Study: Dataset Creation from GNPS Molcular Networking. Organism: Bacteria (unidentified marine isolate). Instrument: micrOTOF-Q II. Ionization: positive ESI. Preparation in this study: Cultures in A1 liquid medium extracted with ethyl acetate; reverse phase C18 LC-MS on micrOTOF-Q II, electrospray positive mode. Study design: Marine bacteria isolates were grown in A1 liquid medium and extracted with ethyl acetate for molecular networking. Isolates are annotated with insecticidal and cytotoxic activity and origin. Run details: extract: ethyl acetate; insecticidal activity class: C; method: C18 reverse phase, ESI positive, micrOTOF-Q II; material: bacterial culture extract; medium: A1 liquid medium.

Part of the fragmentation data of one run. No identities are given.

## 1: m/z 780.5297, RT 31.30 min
309.2764: 999; 780.5262: 649; 767.5423: 334; 377.2271: 162; 133.0896: 145
333.1958: 130; 765.5966: 116; 109.0971: 113; 422.2300: 84; 423.3083: 77

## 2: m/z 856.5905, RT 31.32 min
133.0797: 999; 265.1707: 608; 383.3467: 444; 423.3194: 370; 97.0883: 325
117.0863: 325; 849.1071: 325; 778.0427: 307; 397.2375: 259; 111.1153: 241

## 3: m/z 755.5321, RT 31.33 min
755.5246: 999; 747.0068: 348; 747.5129: 268; 133.0843: 261; 313.3085: 247
357.3284: 149; 309.1956: 137; 748.0172: 112; 117.0893: 98; 635.3767: 98

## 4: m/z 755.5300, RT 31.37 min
755.5234: 999; 747.0114: 297; 747.5142: 282; 133.0870: 218; 313.3091: 159
748.0161: 151; 117.0912: 112; 341.7718: 95; 357.3355: 87; 363.7870: 77

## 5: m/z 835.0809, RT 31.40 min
835.0732: 999; 133.0867: 305; 765.7614: 280; 826.5508: 251; 305.1535: 225
827.0738: 225; 384.3473: 218; 339.3139: 209; 827.5416: 183; 437.2196: 167

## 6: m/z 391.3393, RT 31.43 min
283.2575: 999; 285.2682: 186; 108.0930: 153; 389.3693: 136; 107.0818: 114
131.1580: 114; 284.2633: 114; 109.0934: 108; 299.2835: 108; 375.3188: 97

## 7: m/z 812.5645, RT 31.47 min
812.5709: 999; 804.5444: 701; 133.0833: 560; 805.0453: 425; 804.0507: 290
340.3146: 254; 117.0871: 253; 383.3497: 233; 109.0974: 190; 377.2959: 190

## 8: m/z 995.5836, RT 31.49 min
995.5810: 999; 483.3213: 238; 282.2766: 132; 484.3189: 124; 283.1422: 122
501.3293: 117; 120.0785: 99; 968.5886: 95; 502.3253: 94; 311.1312: 83

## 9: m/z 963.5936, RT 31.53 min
963.5885: 999; 424.3369: 932; 423.3327: 878; 451.3300: 824; 452.3317: 714
615.3965: 594; 442.3474: 556; 441.3464: 534; 283.1425: 465; 470.3430: 391

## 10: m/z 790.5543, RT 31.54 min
790.5581: 999; 133.0838: 288; 782.0225: 268; 783.0355: 240; 782.5254: 206
339.3279: 205; 111.1136: 158; 117.0871: 140; 379.2782: 118; 131.0623: 111

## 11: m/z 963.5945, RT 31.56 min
424.3373: 999; 423.3326: 924; 963.5868: 899; 451.3267: 752; 452.3278: 748
441.3416: 623; 442.3462: 542; 469.3381: 470; 615.3996: 459; 136.0731: 394

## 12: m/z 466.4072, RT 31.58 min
449.3848: 999; 285.2744: 698; 391.3412: 425; 450.3817: 415; 329.2958: 214
431.3772: 208; 286.2799: 146; 97.0934: 111; 133.0835: 108; 109.0533: 94
